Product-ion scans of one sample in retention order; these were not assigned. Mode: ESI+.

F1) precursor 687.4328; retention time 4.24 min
89.0602 , 275
102.0671 , 172
124.0801 , 157
133.0857 , 1000
144.0764 , 157
146.0932 , 105
155.0979 , 152
177.1116 , 531
199.1243 , 94
221.1374 , 229

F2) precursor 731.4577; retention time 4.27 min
89.0602 , 315
102.0675 , 132
124.0805 , 145
133.0862 , 1000
144.0766 , 152
146.0933 , 107
155.0984 , 144
177.1119 , 648
199.1248 , 114
221.1382 , 267

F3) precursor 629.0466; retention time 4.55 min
89.0603 , 420
102.0673 , 318
124.0801 , 254
133.0854 , 1000
144.0759 , 343
146.0933 , 150
155.0986 , 128
166.0900 , 195
177.1110 , 529
221.1364 , 134

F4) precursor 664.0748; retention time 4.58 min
89.0593 , 583
102.0665 , 380
124.0797 , 371
133.0855 , 1000
146.0928 , 152
155.0963 , 175
177.1113 , 528
221.1392 , 263
660.7031 , 157
661.0430 , 194

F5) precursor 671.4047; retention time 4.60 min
89.0605 , 385
102.0668 , 238
124.0800 , 263
133.0854 , 1000
144.0762 , 329
146.0921 , 148
166.0896 , 309
177.1111 , 606
188.1030 , 196
221.1364 , 317

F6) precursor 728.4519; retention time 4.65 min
89.0595 , 391
102.0665 , 252
124.0806 , 266
133.0854 , 1000
144.0760 , 477
146.0925 , 212
166.0887 , 273
177.1110 , 637
188.1024 , 283
221.1378 , 288

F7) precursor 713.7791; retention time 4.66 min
80.0559 , 135
89.0593 , 224
102.0678 , 193
124.0785 , 164
133.0851 , 1000
144.0768 , 289
146.0923 , 227
177.1111 , 537
199.1254 , 137
221.1379 , 181

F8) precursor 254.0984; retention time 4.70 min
87.0437 , 191
98.9857 , 1000
116.0142 , 216
116.9974 , 168
134.9624 , 594
159.0189 , 141
170.9852 , 131
172.0963 , 256
177.0282 , 268
194.9945 , 142

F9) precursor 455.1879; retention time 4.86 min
124.0884 , 77
133.0842 , 131
163.0273 , 71
172.0984 , 76
199.9868 , 80
213.8451 , 70
320.0788 , 78
396.1911 , 70
453.2783 , 121
455.1860 , 1000

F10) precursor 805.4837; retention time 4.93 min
165.1357 , 152
180.1005 , 1000
181.1063 , 183
209.1282 , 303
305.1825 , 321
388.2208 , 224
501.3018 , 188
513.3047 , 781
514.3105 , 338
617.3310 , 200

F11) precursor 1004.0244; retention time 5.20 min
113.0594 , 117
131.0692 , 121
167.0449 , 113
185.0283 , 137
277.8753 , 109
563.1594 , 111
577.9562 , 126
943.9932 , 1000
944.9891 , 261
1001.5566 , 111

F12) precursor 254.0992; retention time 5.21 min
87.0445 , 366
98.9863 , 1000
116.0133 , 137
116.9970 , 210
134.9632 , 405
152.9739 , 198
159.0192 , 664
172.0951 , 168
177.0288 , 141
186.0899 , 88

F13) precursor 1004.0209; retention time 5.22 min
155.0728 , 101
180.0406 , 100
181.0905 , 107
186.0275 , 107
189.0714 , 119
588.0413 , 101
665.4119 , 107
943.9920 , 1000
944.9952 , 199
1001.5768 , 154

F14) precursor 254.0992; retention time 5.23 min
74.9298 , 133
98.9859 , 1000
112.0765 , 168
116.9978 , 367
134.9629 , 506
136.9592 , 132
152.9739 , 197
159.0179 , 252
172.0965 , 267
177.0345 , 129

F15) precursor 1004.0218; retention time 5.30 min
127.0871 , 154
155.0746 , 139
180.1018 , 193
313.1560 , 131
661.8621 , 135
715.4740 , 141
779.0552 , 197
925.1225 , 137
943.9893 , 1000
944.9932 , 139

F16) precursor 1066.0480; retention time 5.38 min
107.9660 , 131
145.0453 , 1000
146.0493 , 86
615.3188 , 85
667.5314 , 80
804.2039 , 79
836.8734 , 129
839.2100 , 77
943.9875 , 334
945.0034 , 81

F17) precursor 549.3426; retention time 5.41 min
126.0896 , 230
134.0937 , 358
180.1015 , 1000
212.0908 , 258
257.1634 , 384
365.9496 , 164
430.2374 , 183
447.2377 , 209
465.2469 , 215
489.2661 , 360

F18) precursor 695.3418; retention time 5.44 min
331.1306 , 551
349.1423 , 898
350.1472 , 187
367.1523 , 523
385.1410 , 188
456.2143 , 623
510.2252 , 891
511.2294 , 240
635.3106 , 1000
636.3158 , 436

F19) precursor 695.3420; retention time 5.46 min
331.1319 , 617
349.1417 , 849
350.1432 , 105
367.1548 , 401
385.1415 , 146
456.2152 , 802
510.2248 , 730
511.2276 , 336
635.3108 , 1000
636.3115 , 402

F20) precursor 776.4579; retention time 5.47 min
180.1002 , 1000
181.1032 , 126
185.1363 , 57
303.1641 , 79
305.1823 , 157
359.1927 , 191
360.1960 , 59
484.2780 , 924
485.2848 , 208
486.2841 , 115

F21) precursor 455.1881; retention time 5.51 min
84.0436 , 63
100.9932 , 60
311.1681 , 75
328.2673 , 115
356.8264 , 67
357.2735 , 119
410.2509 , 60
413.2694 , 115
414.2815 , 85
455.1869 , 1000

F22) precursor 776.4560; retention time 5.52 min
126.0920 , 89
180.1004 , 1000
181.1071 , 115
303.1689 , 91
305.1857 , 94
359.1966 , 133
484.2792 , 687
485.2841 , 369
486.2863 , 92
623.2740 , 68

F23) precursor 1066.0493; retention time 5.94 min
145.0467 , 1000
146.0485 , 124
155.0699 , 109
270.1513 , 101
331.1852 , 112
399.8915 , 85
613.2783 , 92
905.1257 , 87
943.9894 , 465
945.0001 , 230

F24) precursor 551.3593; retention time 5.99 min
136.1118 , 569
180.1006 , 1000
181.1068 , 203
186.1087 , 79
259.1776 , 374
301.1840 , 91
347.2718 , 83
426.2767 , 148
427.2822 , 91
491.2800 , 87

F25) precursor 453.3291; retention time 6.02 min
195.1368 , 109
215.1786 , 149
221.1525 , 94
229.1945 , 99
247.1672 , 130
261.1811 , 88
339.2646 , 166
357.2770 , 1000
358.2794 , 224
415.2800 , 88

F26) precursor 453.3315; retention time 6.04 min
147.1156 , 120
163.1461 , 126
175.1474 , 91
215.1785 , 132
229.1930 , 114
247.1690 , 140
321.2558 , 103
357.2778 , 1000
358.2788 , 263
415.2776 , 138

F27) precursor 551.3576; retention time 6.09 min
126.0903 , 60
136.1122 , 196
137.1147 , 40
180.1012 , 1000
181.1037 , 149
259.1783 , 180
301.1894 , 48
305.1874 , 44
431.2422 , 87
449.2564 , 115

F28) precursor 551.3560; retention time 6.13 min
136.1102 , 322
180.1010 , 1000
181.1054 , 147
259.1786 , 193
260.1780 , 128
301.1913 , 101
431.2478 , 342
437.2613 , 117
449.2549 , 183
468.2674 , 115

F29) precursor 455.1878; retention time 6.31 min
110.0733 , 51
119.0890 , 50
172.0992 , 86
183.1211 , 43
193.0033 , 43
201.1603 , 55
268.1241 , 53
313.9656 , 55
316.9847 , 49
455.1890 , 1000

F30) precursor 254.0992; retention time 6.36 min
81.9625 , 109
87.0439 , 134
98.9861 , 1000
116.9957 , 120
134.9628 , 359
152.9698 , 124
159.0176 , 264
172.0956 , 129
177.0303 , 132
194.9909 , 107

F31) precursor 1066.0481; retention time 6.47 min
104.1056 , 77
145.0471 , 1000
146.0501 , 141
155.0718 , 107
487.3789 , 83
616.3295 , 78
733.1675 , 85
757.2578 , 72
943.9958 , 193
944.9992 , 107

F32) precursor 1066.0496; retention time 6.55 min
145.0460 , 1000
146.0497 , 84
147.0512 , 88
182.0868 , 81
187.0971 , 78
459.7725 , 75
637.1377 , 75
798.7266 , 101
943.9957 , 361
944.9882 , 175

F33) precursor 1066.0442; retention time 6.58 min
145.0472 , 1000
170.0800 , 119
213.0927 , 116
259.1525 , 116
271.1620 , 124
349.2338 , 129
845.7327 , 118
943.9914 , 386
945.0002 , 178
947.0009 , 116

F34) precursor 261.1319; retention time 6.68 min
98.9787 , 122
144.9891 , 152
160.9827 , 152
167.0719 , 152
168.0792 , 197
184.0979 , 1000
185.1013 , 160
218.1027 , 119
223.1463 , 121
261.1321 , 246

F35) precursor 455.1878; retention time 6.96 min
89.0647 , 54
95.0864 , 55
147.1201 , 59
213.8430 , 54
234.9305 , 56
238.9208 , 67
295.1998 , 64
298.0700 , 57
335.1244 , 81
455.1867 , 1000

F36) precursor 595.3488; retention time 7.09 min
397.2410 , 167
415.2498 , 490
433.2614 , 651
434.2661 , 166
451.2727 , 580
452.2741 , 178
475.2808 , 1000
476.2823 , 173
493.2930 , 348
494.2924 , 245

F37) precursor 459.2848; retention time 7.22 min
165.0901 , 696
166.0932 , 108
321.2090 , 423
322.2109 , 95
339.2201 , 1000
340.2223 , 186
357.2296 , 517
358.2322 , 154
375.2419 , 135
399.2539 , 61

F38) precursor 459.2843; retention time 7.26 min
165.0907 , 356
321.2091 , 421
322.2130 , 84
339.2194 , 1000
340.2229 , 244
357.2306 , 578
358.2332 , 199
375.2394 , 114
399.2504 , 68
457.3235 , 85

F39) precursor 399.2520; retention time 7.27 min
190.0824 , 116
254.1016 , 120
321.2084 , 521
322.2068 , 162
339.2189 , 1000
340.2216 , 232
356.2122 , 110
357.2312 , 454
358.2400 , 137
359.2377 , 162

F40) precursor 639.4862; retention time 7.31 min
321.2080 , 202
322.2155 , 111
323.2538 , 186
337.2683 , 289
339.2189 , 1000
340.2211 , 263
357.2301 , 853
358.2343 , 241
375.2417 , 194
639.4863 , 308

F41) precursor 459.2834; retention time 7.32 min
165.0900 , 232
321.2092 , 484
322.2114 , 107
339.2196 , 1000
340.2243 , 255
357.2300 , 724
358.2323 , 120
375.2385 , 97
399.2534 , 61
456.1917 , 41

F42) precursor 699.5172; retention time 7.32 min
321.2074 , 192
339.2187 , 1000
340.2224 , 246
355.2129 , 110
357.2291 , 889
358.2323 , 222
375.2404 , 259
639.4880 , 586
640.4913 , 301
661.4572 , 106

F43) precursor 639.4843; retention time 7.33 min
119.0492 , 166
198.0711 , 169
301.1373 , 271
303.0884 , 201
321.2113 , 231
337.2347 , 183
339.2178 , 1000
357.2298 , 847
358.2260 , 249
639.4914 , 317

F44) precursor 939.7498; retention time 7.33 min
337.2730 , 194
339.2196 , 380
357.2283 , 566
358.2245 , 194
375.2483 , 194
637.4630 , 293
639.4850 , 1000
640.4870 , 345
641.4747 , 206
937.6130 , 395

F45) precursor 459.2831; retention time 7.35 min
165.0904 , 175
172.0975 , 188
321.2081 , 390
322.2108 , 156
337.2012 , 149
339.2194 , 1000
340.2221 , 280
357.2307 , 534
358.2357 , 173
375.2475 , 147

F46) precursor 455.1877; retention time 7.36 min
186.1099 , 58
217.1290 , 48
254.0983 , 62
321.2169 , 79
337.2021 , 102
338.2047 , 49
339.2222 , 94
355.2127 , 61
373.2184 , 59
455.1874 , 1000

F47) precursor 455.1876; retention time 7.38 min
301.1446 , 75
337.2039 , 121
338.2061 , 64
355.2114 , 99
356.2148 , 62
357.2250 , 59
373.2286 , 109
374.2473 , 47
395.1788 , 59
455.1868 , 1000

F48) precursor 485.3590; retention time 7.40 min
87.0431 , 60
172.0960 , 81
207.0228 , 42
282.9519 , 41
319.1477 , 42
321.2726 , 62
337.1991 , 53
343.2197 , 68
483.3427 , 45
485.3598 , 1000

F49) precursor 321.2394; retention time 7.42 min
96.0914 , 134
113.0578 , 294
119.0864 , 132
123.1203 , 137
143.0718 , 157
143.0873 , 132
146.9862 , 137
251.1251 , 146
263.0879 , 164
321.2368 , 1000

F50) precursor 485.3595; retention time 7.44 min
152.0620 , 59
172.0950 , 81
178.0798 , 57
244.9041 , 53
252.1469 , 68
254.0995 , 98
321.2092 , 125
321.2737 , 101
343.2254 , 73
485.3595 , 1000

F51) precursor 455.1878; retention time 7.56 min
170.0801 , 38
172.0953 , 85
234.9344 , 33
275.9299 , 36
302.8949 , 33
335.2281 , 41
337.2029 , 155
355.2135 , 202
356.2201 , 49
455.1873 , 1000

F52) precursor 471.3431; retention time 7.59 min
134.9647 , 112
136.0466 , 258
146.0670 , 85
172.0968 , 257
241.0877 , 95
285.0896 , 91
321.2786 , 109
358.1985 , 91
469.2638 , 97
471.3457 , 1000

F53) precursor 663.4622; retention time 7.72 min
127.0805 , 107
186.1116 , 82
211.0845 , 80
335.2538 , 82
386.9976 , 82
445.2511 , 81
495.9065 , 84
547.2003 , 98
661.4402 , 96
663.4659 , 1000

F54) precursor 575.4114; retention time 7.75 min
130.0855 , 75
137.0537 , 67
181.0664 , 64
223.0188 , 75
246.9276 , 64
397.1140 , 65
510.6777 , 68
573.2565 , 67
573.4418 , 79
575.4109 , 1000

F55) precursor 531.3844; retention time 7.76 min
80.9488 , 45
151.0757 , 47
159.0039 , 68
182.1085 , 44
219.0258 , 49
240.9011 , 46
307.1448 , 58
475.2345 , 51
475.3949 , 49
531.3848 , 1000

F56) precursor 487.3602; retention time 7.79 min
136.0454 , 62
170.0802 , 75
172.0973 , 128
180.1046 , 48
218.9699 , 52
327.2249 , 55
375.3150 , 53
385.2728 , 69
485.3552 , 115
487.3586 , 1000

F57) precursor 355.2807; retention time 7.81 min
99.0666 , 162
147.1165 , 133
151.1172 , 116
153.1328 , 126
172.0944 , 116
176.0456 , 119
213.1936 , 119
233.1211 , 130
310.3526 , 179
355.2805 , 1000

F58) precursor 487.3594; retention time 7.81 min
149.0179 , 96
172.0977 , 199
212.0882 , 123
228.1276 , 95
239.2469 , 106
254.1009 , 148
339.2845 , 94
385.2379 , 95
485.3569 , 330
487.3609 , 1000

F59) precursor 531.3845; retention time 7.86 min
80.9541 , 84
102.0670 , 86
128.9587 , 102
172.0954 , 214
233.0603 , 84
254.0976 , 173
282.1833 , 95
353.1742 , 96
396.9791 , 95
531.3864 , 1000

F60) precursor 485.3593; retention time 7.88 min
87.0460 , 191
133.1028 , 171
172.0949 , 600
186.1156 , 220
212.0968 , 189
227.0630 , 164
254.0977 , 393
312.0598 , 171
321.2737 , 216
485.3615 , 1000

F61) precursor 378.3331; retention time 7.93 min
83.0895 , 69
84.0436 , 81
96.0817 , 65
148.0874 , 60
172.0955 , 167
231.1039 , 61
239.0563 , 64
295.1873 , 56
336.1716 , 64
378.3334 , 1000

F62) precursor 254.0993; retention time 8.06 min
87.0447 , 1000
98.9875 , 636
112.0784 , 247
120.0801 , 723
134.9606 , 214
159.0151 , 389
170.0978 , 159
172.0963 , 679
173.0995 , 236
196.1104 , 208

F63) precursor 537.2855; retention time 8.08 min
172.0963 , 134
254.0956 , 101
255.1008 , 116
421.2354 , 86
437.2633 , 184
438.2738 , 88
508.2423 , 100
509.2874 , 188
510.2887 , 128
537.2821 , 1000

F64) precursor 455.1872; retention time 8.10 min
80.9452 , 40
86.0623 , 47
121.0642 , 39
172.0961 , 71
293.8465 , 45
331.2109 , 39
346.0004 , 41
411.3591 , 50
432.2588 , 41
455.1885 , 1000

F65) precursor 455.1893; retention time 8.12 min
135.0020 , 39
145.0525 , 39
158.9839 , 42
172.0721 , 54
201.0370 , 40
226.1053 , 44
251.9640 , 63
335.1738 , 59
344.9918 , 42
455.1870 , 1000

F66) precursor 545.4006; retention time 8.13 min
132.9881 , 67
167.0475 , 82
172.0975 , 68
191.0613 , 67
198.8584 , 96
215.1798 , 62
268.1149 , 60
301.1421 , 65
395.2829 , 62
545.3997 , 1000

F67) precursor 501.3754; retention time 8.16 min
90.9793 , 86
145.0485 , 108
172.0950 , 165
195.0749 , 92
268.1169 , 93
319.1913 , 94
337.2074 , 211
341.2294 , 90
499.3578 , 108
501.3748 , 1000

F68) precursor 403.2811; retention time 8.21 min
87.0463 , 109
169.9532 , 106
171.1370 , 1000
172.0903 , 153
172.1408 , 203
217.1850 , 117
225.0692 , 114
254.0954 , 166
318.1649 , 105
403.2771 , 364

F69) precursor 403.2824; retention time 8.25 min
131.0920 , 111
134.9994 , 85
171.1360 , 1000
172.0963 , 150
172.1401 , 296
177.1659 , 85
184.8851 , 101
288.1662 , 90
319.1920 , 98
403.2803 , 405

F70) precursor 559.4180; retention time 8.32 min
96.0895 , 49
132.0954 , 46
232.0994 , 47
254.1013 , 84
292.0024 , 46
358.1083 , 57
367.7432 , 47
375.1611 , 46
444.1192 , 57
559.4160 , 1000

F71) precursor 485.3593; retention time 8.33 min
87.0436 , 34
170.0838 , 56
172.0967 , 135
189.1698 , 35
254.0983 , 62
257.1659 , 35
268.1085 , 50
313.0367 , 35
483.3777 , 35
485.3588 , 1000

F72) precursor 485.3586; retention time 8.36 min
87.0425 , 81
172.0954 , 212
186.1130 , 55
254.0987 , 135
268.1178 , 74
321.2045 , 72
344.1943 , 62
381.2447 , 54
483.3766 , 53
485.3592 , 1000

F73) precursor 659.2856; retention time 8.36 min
120.9876 , 120
172.1006 , 229
198.8677 , 120
229.0533 , 148
350.9287 , 137
455.2315 , 123
479.5302 , 135
485.3555 , 169
539.3411 , 120
659.2889 , 1000

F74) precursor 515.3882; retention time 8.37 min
107.9644 , 57
172.0966 , 85
186.1148 , 69
240.8609 , 62
280.2297 , 54
327.0307 , 53
329.2401 , 58
469.3498 , 58
513.4011 , 58
515.3882 , 1000

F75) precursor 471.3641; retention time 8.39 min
147.0056 , 46
172.0978 , 111
186.1128 , 62
192.0628 , 43
233.0787 , 45
254.0997 , 67
307.1658 , 48
377.3167 , 44
469.3883 , 68
471.3640 , 1000

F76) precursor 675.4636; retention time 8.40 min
96.9265 , 60
210.0431 , 63
212.0851 , 59
235.1045 , 55
236.9860 , 69
279.0663 , 55
283.2578 , 80
341.2796 , 55
485.3560 , 56
675.4638 , 1000

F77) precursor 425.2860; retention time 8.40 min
114.0679 , 133
121.0621 , 126
145.0500 , 141
172.0918 , 271
177.0177 , 126
251.0434 , 128
254.1000 , 155
258.1273 , 182
376.3310 , 126
425.2895 , 1000

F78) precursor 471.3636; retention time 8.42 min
93.0696 , 65
116.0705 , 62
145.0502 , 91
172.0932 , 106
176.0431 , 62
254.0997 , 65
292.2778 , 93
310.2784 , 76
469.3184 , 83
471.3627 , 1000

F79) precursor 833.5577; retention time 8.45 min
127.1545 , 33
133.0913 , 31
145.0549 , 31
186.0411 , 30
226.9970 , 29
288.1526 , 28
309.2767 , 123
310.2801 , 68
417.8970 , 30
833.5579 , 1000

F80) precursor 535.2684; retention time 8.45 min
172.1007 , 113
248.0755 , 90
274.0739 , 82
281.1792 , 82
286.1414 , 88
383.3106 , 89
417.2578 , 123
449.2706 , 136
533.3025 , 83
535.2692 , 1000

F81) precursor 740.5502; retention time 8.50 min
133.0859 , 111
177.1068 , 45
273.2565 , 36
309.2769 , 1000
310.2812 , 343
311.2836 , 38
335.2944 , 84
723.5240 , 45
724.5457 , 36
738.5142 , 43

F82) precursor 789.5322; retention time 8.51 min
98.9202 , 45
145.0524 , 49
177.1235 , 46
255.1009 , 46
309.2800 , 100
310.2773 , 73
311.2874 , 71
606.5427 , 60
753.4229 , 46
789.5314 , 1000

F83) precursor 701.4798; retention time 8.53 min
180.1713 , 24
213.1054 , 25
233.1545 , 27
289.0204 , 25
299.0459 , 25
309.2735 , 85
310.2771 , 49
311.2857 , 39
659.2865 , 78
701.4802 , 1000

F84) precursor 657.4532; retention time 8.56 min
87.0426 , 54
149.9903 , 43
240.1580 , 44
241.1573 , 54
258.8427 , 44
310.2779 , 57
317.1515 , 52
401.2609 , 42
459.2874 , 42
657.4513 , 1000

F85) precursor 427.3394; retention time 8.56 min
103.0879 , 77
110.0734 , 101
120.0797 , 79
175.1078 , 87
217.0844 , 76
285.9866 , 77
313.2056 , 121
363.1825 , 80
425.3209 , 138
427.3375 , 1000

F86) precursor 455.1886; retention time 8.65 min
80.9471 , 36
184.8852 , 40
216.1233 , 54
257.1032 , 60
268.1200 , 56
290.1235 , 49
313.2045 , 45
391.2039 , 36
411.1861 , 36
455.1868 , 1000

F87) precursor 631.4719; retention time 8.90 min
198.0657 , 107
200.0769 , 118
243.1185 , 90
269.2570 , 91
284.8077 , 91
292.1416 , 90
300.8076 , 90
459.1509 , 128
629.4574 , 140
631.4790 , 1000

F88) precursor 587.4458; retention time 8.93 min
133.0729 , 112
158.0752 , 101
167.0404 , 93
202.1068 , 90
205.1109 , 93
254.1008 , 108
269.1365 , 92
320.3069 , 105
584.8592 , 164
587.4489 , 1000

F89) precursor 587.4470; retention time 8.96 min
108.0884 , 93
201.0877 , 91
202.1180 , 84
252.1552 , 144
284.8111 , 147
312.1088 , 100
343.7741 , 115
359.2039 , 99
585.4295 , 162
587.4481 , 1000

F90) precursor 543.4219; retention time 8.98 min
89.0648 , 60
107.9645 , 76
172.0963 , 110
184.8906 , 124
210.8881 , 57
268.1165 , 60
269.1168 , 56
352.8083 , 56
540.8243 , 57
543.4202 , 1000

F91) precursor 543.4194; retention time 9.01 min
102.9789 , 78
125.0560 , 84
152.0572 , 85
158.0802 , 89
160.0409 , 74
184.8866 , 91
194.0767 , 73
400.2580 , 79
540.2838 , 103
543.4203 , 1000

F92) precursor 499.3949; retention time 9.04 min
87.0445 , 94
164.9650 , 112
172.0975 , 188
184.8833 , 104
186.1122 , 243
187.1138 , 157
254.1019 , 107
268.1142 , 313
439.2851 , 92
499.3941 , 1000

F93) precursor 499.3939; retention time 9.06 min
87.0426 , 66
133.0862 , 95
172.0961 , 270
184.8888 , 100
186.1116 , 80
193.1942 , 62
220.0717 , 68
254.0989 , 92
268.1147 , 70
499.3955 , 1000

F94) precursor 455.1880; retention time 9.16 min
86.0605 , 32
87.0463 , 28
116.9611 , 24
172.0956 , 34
172.1374 , 29
184.8947 , 42
186.1117 , 26
228.0677 , 25
452.3057 , 30
455.1879 , 1000

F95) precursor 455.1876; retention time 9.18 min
93.0677 , 33
126.0763 , 26
184.8896 , 25
189.0196 , 23
190.0980 , 25
207.2176 , 30
216.1521 , 23
316.8048 , 26
413.2703 , 43
455.1880 , 1000

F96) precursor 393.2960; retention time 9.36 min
87.0444 , 132
134.0976 , 82
149.0228 , 1000
151.0268 , 72
158.9963 , 70
172.1111 , 84
184.0722 , 66
218.1469 , 72
235.2142 , 65
393.2978 , 182

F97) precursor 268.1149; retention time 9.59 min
87.0448 , 661
92.0482 , 142
101.0595 , 1000
126.0875 , 133
143.0803 , 228
170.9838 , 147
172.0955 , 436
173.1021 , 181
186.1134 , 903
227.1239 , 287

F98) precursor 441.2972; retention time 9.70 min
172.0958 , 188
173.1035 , 166
184.8870 , 164
202.1091 , 234
241.0524 , 161
254.0928 , 244
315.1539 , 154
438.4990 , 194
439.2361 , 161
441.2974 , 1000

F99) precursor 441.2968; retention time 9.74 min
87.0464 , 98
172.0971 , 163
184.8902 , 92
189.0128 , 129
212.0870 , 134
213.1083 , 74
315.1555 , 243
393.2252 , 77
439.1956 , 113
441.2983 , 1000

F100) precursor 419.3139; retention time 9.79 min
87.0439 , 102
116.0681 , 98
121.0970 , 101
149.0229 , 1000
149.0518 , 99
150.0229 , 138
172.0978 , 135
173.0967 , 126
184.8917 , 180
243.8536 , 99

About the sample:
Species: Homo sapiens
MS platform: maXis (Bruker Daltonics maXis series)
Preparation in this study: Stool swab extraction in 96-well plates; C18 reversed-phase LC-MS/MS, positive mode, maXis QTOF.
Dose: dilution factor 100
Material: human stool
Dataset: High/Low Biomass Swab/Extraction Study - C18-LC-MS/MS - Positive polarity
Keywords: HighBiomass, LowBiomass
